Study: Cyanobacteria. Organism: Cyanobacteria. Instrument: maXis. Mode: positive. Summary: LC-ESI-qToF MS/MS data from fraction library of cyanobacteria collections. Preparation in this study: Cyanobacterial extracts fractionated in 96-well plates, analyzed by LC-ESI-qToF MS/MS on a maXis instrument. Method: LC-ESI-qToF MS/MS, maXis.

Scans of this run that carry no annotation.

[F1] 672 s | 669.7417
122.0984 24
226.9493 100
255.1974 22
279.1564 20
362.9246 27
391.2507 21
430.9170 29
565.3570 20
589.5078 20
601.4275 24
603.4652 25
640.4354 22
666.5991 25
667.3988 27

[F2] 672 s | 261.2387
193.0508 100
219.1009 70
254.7430 87
259.1326 54
259.2810 91

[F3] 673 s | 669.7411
226.9495 91
243.1753 40
362.9253 58
430.9126 44
498.9017 52
566.8876 40
640.4556 36
662.7094 33
666.4257 33
666.5244 45
666.5762 42
667.4026 91
667.4878 100
667.5774 35

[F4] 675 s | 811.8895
226.9542 30
411.3152 14
463.3463 13
497.3115 22
554.3851 16
614.0995 13
678.6140 21
681.4186 100
682.4163 57
683.4290 20
781.0090 15
808.5909 22
809.5276 13
809.6132 64

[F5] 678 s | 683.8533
121.0602 42
226.9467 51
266.1839 39
311.9250 41
401.3140 100
402.3330 43
430.9050 68
446.3533 39
588.3952 43
605.4250 50
654.5314 43
660.1689 46
669.4554 49
681.4592 56

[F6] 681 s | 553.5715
216.9186 3
298.3434 3
497.2789 100
498.2831 27
499.2895 11
500.2811 5
539.3160 3
550.6276 15
551.0469 4
551.3594 10
551.6371 7

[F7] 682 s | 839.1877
158.9600 46
197.9773 14
226.9515 100
291.1982 30
292.1946 14
313.2804 23
362.9264 36
430.9031 29
498.9164 16
551.5040 17
564.4696 17
566.8857 45
585.4434 35
837.5956 30

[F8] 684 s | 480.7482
160.0736 34
172.1158 52
217.0493 35
226.9527 44
242.2928 36
243.9559 45
245.9459 37
308.1796 39
311.2262 36
317.1730 39
436.9820 48
441.3309 41
442.2865 100
464.4038 47

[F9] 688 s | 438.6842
126.9745 66
130.1580 49
214.2500 62
226.9529 100
240.2653 56
291.9734 59
301.1707 66
338.9648 52
339.2873 62
371.1644 81
394.8043 54
402.2847 51
421.3430 57
435.2121 53

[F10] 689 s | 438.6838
149.0576 68
156.9482 60
226.9445 62
232.9804 84
271.1712 75
304.8943 57
327.7100 82
356.8607 66
357.2104 68
371.1575 100
376.3433 59
406.2139 69
436.3377 69
436.4000 65

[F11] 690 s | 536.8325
142.9626 81
226.9493 78
261.1244 75
265.9667 62
266.9574 71
270.3036 90
282.2797 67
363.7934 66
451.7934 60
467.3374 66
469.3257 60
471.3449 68
535.3007 100
535.3301 81

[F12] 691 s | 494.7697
158.9604 9
226.9496 100
242.2836 12
270.2805 7
270.3134 16
271.3186 10
289.1917 8
294.9371 12
362.9249 10
455.3074 11
456.3147 8
461.3000 9
492.5487 13
493.2493 11

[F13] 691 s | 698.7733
155.1088 17
226.9510 100
337.1609 16
362.9339 22
430.9171 64
488.3939 27
498.9012 18
503.2680 16
524.3309 15
566.8919 41
613.4818 20
679.5798 18
695.4493 19
696.6546 20

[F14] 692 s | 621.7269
138.0266 100
142.9362 36
181.0457 42
211.0583 95
253.1039 57
323.1817 42
337.1975 41
340.3535 38
351.2520 44
352.2573 43
407.2733 49
421.2939 43
449.3205 47
619.4426 48

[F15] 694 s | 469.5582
128.9508 15
132.9837 13
226.9503 14
232.9166 15
234.1421 13
333.9243 13
427.3069 29
466.3615 17
466.5309 100
466.7870 16
467.3126 18
467.3730 28
467.5383 81
467.7849 13

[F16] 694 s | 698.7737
158.9646 30
226.9516 100
311.2888 22
331.0976 15
397.2395 15
430.9149 47
498.9052 36
566.8897 59
634.8833 18
684.9545 15
696.4941 15
696.5372 31
696.6089 18
696.6498 20

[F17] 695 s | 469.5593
129.9887 12
235.1691 9
296.3267 9
336.9269 9
399.1928 10
419.2293 11
429.2213 10
430.8926 9
460.4070 11
466.2450 12
466.5329 100
466.8338 11
467.2869 19
467.5367 62

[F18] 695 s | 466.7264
158.9613 38
161.1312 30
226.9582 44
229.0755 35
240.2774 34
242.2772 36
243.9402 30
265.9794 39
320.8834 36
371.2186 39
394.3808 35
409.2946 44
464.3048 100
465.0770 39

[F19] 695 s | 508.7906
226.9512 100
229.0979 76
371.1617 74
372.9997 74
425.3754 79
439.1473 74
464.5450 90
471.7999 76
491.9401 74
505.3367 98
505.4262 81
505.4978 95
506.3454 88
506.5457 79

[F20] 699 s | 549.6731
135.1139 58
231.0220 54
270.2441 62
271.2594 67
277.2470 58
280.3137 72
309.3300 60
321.2723 88
417.7485 57
483.2940 65
498.2243 60
515.3629 55
547.3477 71
547.4541 100

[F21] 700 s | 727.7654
157.0946 10
313.1811 10
323.1726 10
397.2359 11
430.9170 12
592.8176 10
597.3464 25
613.5035 11
661.4490 11
685.4371 100
686.4496 50
687.4458 12
698.4837 16
725.6016 14

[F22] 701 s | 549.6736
179.1819 28
208.1497 28
226.9518 37
235.1343 29
270.2404 70
271.2446 55
298.3427 29
324.2846 44
434.4028 29
481.2577 75
489.4204 35
508.5379 32
546.4547 100
547.4482 74

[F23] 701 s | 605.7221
127.1570 37
158.9650 26
164.9216 50
210.9226 30
267.1705 28
293.2026 29
365.2570 32
520.5872 33
558.5009 27
569.3550 31
592.7712 29
602.5683 57
603.4084 87
603.4532 100

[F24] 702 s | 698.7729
226.9909 87
362.9873 18
379.9728 13
430.9844 100
439.3491 17
498.9853 57
530.9178 15
566.9833 41
598.7281 13
634.9855 17
692.0287 13
696.6277 23
696.7573 23
698.7690 14

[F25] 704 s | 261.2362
82.9604 82
205.9628 86
208.9812 98
219.1244 100
220.0474 88
242.1870 73
258.3128 100
259.0714 88
259.1578 73

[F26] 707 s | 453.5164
146.1686 22
169.0507 26
179.0482 22
187.0992 100
227.0287 44
261.1099 23
279.2922 33
320.9727 25
413.7691 30
415.4185 23
444.2652 25
450.4531 26
451.2882 24
451.4480 22

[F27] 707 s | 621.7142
173.1797 39
176.1387 40
216.9895 38
227.0319 40
291.2857 46
392.4253 39
438.3117 43
483.3071 40
520.7593 39
602.8123 55
618.6296 48
619.6182 56
619.6329 55
619.6962 100

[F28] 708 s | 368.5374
228.2430 98
231.1750 96
244.0217 100
246.2809 87
252.9611 93
325.2950 87

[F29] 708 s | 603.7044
130.0347 61
159.0192 50
227.0259 100
293.3044 62
313.3822 65
321.2863 44
349.3218 39
363.0462 83
380.1771 45
499.0788 37
533.1475 35
539.0920 40
601.6385 89
601.7605 71

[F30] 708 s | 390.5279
149.0772 100
159.0110 75
163.1687 94
189.0433 81
235.2165 94
239.2690 85
281.2807 98
301.2844 73
320.9760 79
355.3681 73
371.3502 87
372.3749 69
375.3342 79
388.3226 71

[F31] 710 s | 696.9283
116.1450 47
157.0349 50
216.9924 49
236.2377 47
263.2224 58
287.2744 53
360.0288 61
364.0543 54
369.3212 54
431.0673 55
474.5327 54
627.6365 47
630.7967 57
693.7152 100

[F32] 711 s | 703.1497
159.0175 34
227.0263 57
363.0480 59
431.0582 100
431.1129 13
432.0666 12
499.0701 36
567.0790 15
699.2242 19
699.7292 19
699.8329 12
700.7349 12
700.8741 11
701.6255 12

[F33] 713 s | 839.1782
159.0155 14
227.0271 100
228.0296 23
234.7343 15
291.2874 43
295.0321 13
363.0474 14
551.6873 16
552.6804 13
567.0781 39
585.4340 13
585.6422 33
586.6413 12
703.1083 17

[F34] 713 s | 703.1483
159.0157 21
227.0262 100
235.2163 14
320.3343 10
363.0432 49
431.0580 68
476.5518 12
499.0729 18
551.5422 10
567.0853 18
572.6711 10
584.5339 11
699.7216 10
699.8253 12

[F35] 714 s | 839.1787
159.0155 27
223.2791 21
227.0291 100
229.0315 19
291.2905 55
295.0346 16
363.0505 21
431.0661 40
499.0744 18
567.0825 52
573.6753 17
585.6431 43
635.0991 51
703.1068 26

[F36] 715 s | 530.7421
100.0156 30
227.0294 100
232.1906 21
249.1856 24
263.2170 22
277.3077 23
305.2616 23
445.9253 24
463.3359 21
465.3817 26
491.5784 20
495.5152 29
528.4554 24
528.7281 43

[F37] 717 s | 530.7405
107.9846 20
111.1383 18
135.0838 17
200.9924 16
226.9873 100
227.9940 18
232.1718 24
233.2343 19
272.2099 18
279.0621 18
329.3588 21
398.4331 17
414.8739 18
527.4818 18

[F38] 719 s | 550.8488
111.0438 17
214.1464 17
254.2805 41
287.2005 19
298.3450 44
350.9445 17
367.1798 17
464.5129 23
483.2698 17
508.5460 100
509.5442 41
540.8198 18
548.8318 17
549.3479 23

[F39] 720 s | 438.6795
189.1124 86
235.0954 52
278.2289 72
296.0693 70
301.2245 67
303.2935 65
321.9258 65
327.6570 55
369.0531 51
369.2099 74
371.2221 100
420.8792 65
436.1621 56
436.4905 59

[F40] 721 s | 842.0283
158.9918 33
226.9896 100
291.2436 39
362.9825 24
430.9892 43
472.9772 20
566.9861 39
568.3728 20
585.5533 75
702.9830 41
838.6264 24
839.6265 34
839.6959 23
839.8176 59

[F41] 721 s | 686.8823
158.9821 62
226.9936 64
245.1615 60
266.0107 58
393.2270 67
402.3598 63
415.3811 70
566.9836 60
621.5475 100
625.6283 60
683.5565 88
684.5532 65
684.6116 72
684.6791 96

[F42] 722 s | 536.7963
158.9931 53
198.1559 46
223.2207 51
283.3071 43
284.3412 100
300.2544 49
309.2275 45
408.4503 42
434.4510 46
469.0095 46
471.8745 96
495.4727 42
534.4184 50
534.9079 52

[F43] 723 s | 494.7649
129.9841 8
226.9494 100
240.2699 8
242.2843 30
270.3160 17
362.9230 21
372.0499 8
417.3847 9
450.0849 9
453.7724 9
455.2994 8
492.2943 13
492.5439 15
492.6663 16

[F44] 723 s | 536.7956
231.9807 60
284.2971 100
285.2917 76
336.9243 73
366.3529 62
367.1075 63
421.0883 62
453.7954 62
494.5262 62
506.3967 62
533.4872 57
533.5331 63
534.5352 58
535.1707 63

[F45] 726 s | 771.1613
114.0656 11
226.9887 100
267.0090 12
362.9846 24
430.9874 28
438.3437 10
498.9846 29
559.4735 10
566.9815 25
634.9822 23
701.5159 11
702.9830 43
703.9773 10
767.7972 10

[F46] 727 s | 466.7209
112.9604 70
158.9652 66
222.0072 62
249.9745 73
255.0781 63
263.1272 58
297.3521 60
298.2724 53
328.8737 53
338.2572 100
399.1885 60
425.1946 77
464.3006 84
464.4207 59

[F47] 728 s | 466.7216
149.0904 82
193.0490 70
223.1649 67
226.9601 84
242.2793 70
243.2869 81
329.1334 79
329.2092 65
333.7196 100
353.1703 84
419.2289 68
463.2886 84
464.3033 95
464.5190 65

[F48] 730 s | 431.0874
158.9641 18
226.9496 100
227.9471 6
229.0864 4
258.1379 4
294.9350 11
297.1013 4
362.9369 4
428.3183 5
429.1465 4
429.2731 8
429.3200 10
429.3815 4

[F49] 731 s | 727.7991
129.9930 12
226.9456 15
379.9246 12
422.3097 12
430.9139 14
661.4411 15
664.4388 18
685.4318 100
686.4368 33
687.4294 24
724.5795 19
724.6154 14
725.5181 16
725.6649 15

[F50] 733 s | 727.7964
227.0009 13
237.1308 11
353.9291 11
413.4413 11
429.3652 12
441.3948 11
661.5889 21
668.8021 11
685.5911 100
686.5930 55
687.6041 23
724.8159 16
725.6413 15
725.7637 16

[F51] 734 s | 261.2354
153.9904 48
157.8221 48
179.0263 52
189.0227 58
190.9453 66
205.1738 47
259.1339 46
259.1838 61
259.2113 100

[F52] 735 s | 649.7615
155.0280 68
211.0575 54
226.9501 100
320.8677 43
362.9282 56
394.2599 46
407.2689 79
409.2466 50
448.9160 51
449.3100 58
646.4525 62
646.5422 48
647.4373 74
648.1198 43

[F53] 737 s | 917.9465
227.0053 24
521.3649 17
522.3765 17
551.3918 100
552.3980 85
565.3704 17
579.3932 44
580.3895 39
607.3979 16
639.4288 65
640.4345 54
641.4375 19
843.7327 17
915.8872 16

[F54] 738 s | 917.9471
227.0039 21
503.3554 17
551.3906 81
552.3971 100
553.4028 18
554.4028 15
565.3705 26
566.3814 17
579.3923 60
580.3970 25
607.3997 16
639.4283 71
640.4306 37
641.4398 15

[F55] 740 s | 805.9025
146.1165 100
147.1193 26
158.9595 30
226.9501 52
362.9259 18
498.8963 24
530.3875 21
555.2130 26
566.8979 14
735.6720 16
778.1852 14
802.6084 27
803.5832 25
803.6993 21

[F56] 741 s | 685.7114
226.9554 38
683.4303 100

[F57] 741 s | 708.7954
355.2620 9
383.1386 9
439.2043 36
440.2062 10
495.2681 99
496.2701 34
497.2736 13
551.3300 74
552.3286 21
553.3361 8
607.3940 20
663.4561 100
664.4595 32
705.5031 8

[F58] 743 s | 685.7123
685.4398 100

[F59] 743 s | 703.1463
158.9656 24
226.9503 54
362.9239 51
383.1399 13
430.9182 65
495.2696 100
498.9005 37
551.3289 47
566.8848 17
607.3949 12
663.4524 54
669.9605 12
701.4093 44
701.6281 11

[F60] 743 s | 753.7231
146.1155 23
226.9488 13
362.9249 15
685.4366 99
685.5308 13
686.4373 66
688.4377 17
693.3419 12
709.3836 100
710.3859 65
711.3818 81
712.3897 53
713.3984 24
717.2773 15

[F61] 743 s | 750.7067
158.9631 11
220.9042 9
352.8402 9
505.2285 9
685.4393 88
686.4435 38
687.4404 23
693.3475 9
693.3857 10
709.3845 100
710.3875 41
711.3827 53
712.3884 30
746.8468 10

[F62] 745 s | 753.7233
159.0094 7
181.1683 7
227.0020 7
619.6200 7
644.9429 7
655.4574 8
685.5903 92
686.5929 36
687.5995 11
695.5085 8
709.5415 100
710.5446 64
711.5382 63
712.5416 58

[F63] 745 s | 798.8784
133.1039 10
136.1417 100
138.1423 26
142.9698 11
227.0024 38
322.1558 11
339.2143 11
344.8159 11
362.7369 10
363.0073 15
431.0078 17
685.5909 21
686.5986 13
734.8304 12

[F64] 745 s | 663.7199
159.0361 50
227.0539 56
363.0900 75
383.3186 41
384.3214 23
431.1118 25
439.4059 79
440.4088 58
495.4936 100
496.4970 34
607.6675 81
609.6776 26
661.7567 51
661.7988 32

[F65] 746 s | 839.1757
173.1571 41
175.2010 18
227.0545 100
291.3291 9
363.0924 15
431.1155 35
499.1273 8
567.1511 16
568.1644 9
585.7169 9
586.7120 10
635.1634 11
703.1872 25
771.2046 8

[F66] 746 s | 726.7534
685.7512 100
686.7546 42
687.7564 11

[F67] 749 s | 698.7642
135.1181 11
158.9606 26
159.9727 10
195.8878 9
226.9516 100
228.9570 9
311.2935 21
377.1881 10
430.9159 26
466.4036 11
498.9018 26
566.8848 58
634.8678 19
695.5595 12

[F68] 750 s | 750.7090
693.3477 4
709.3778 100
710.3826 42
711.3793 48
712.3796 14
713.3834 4
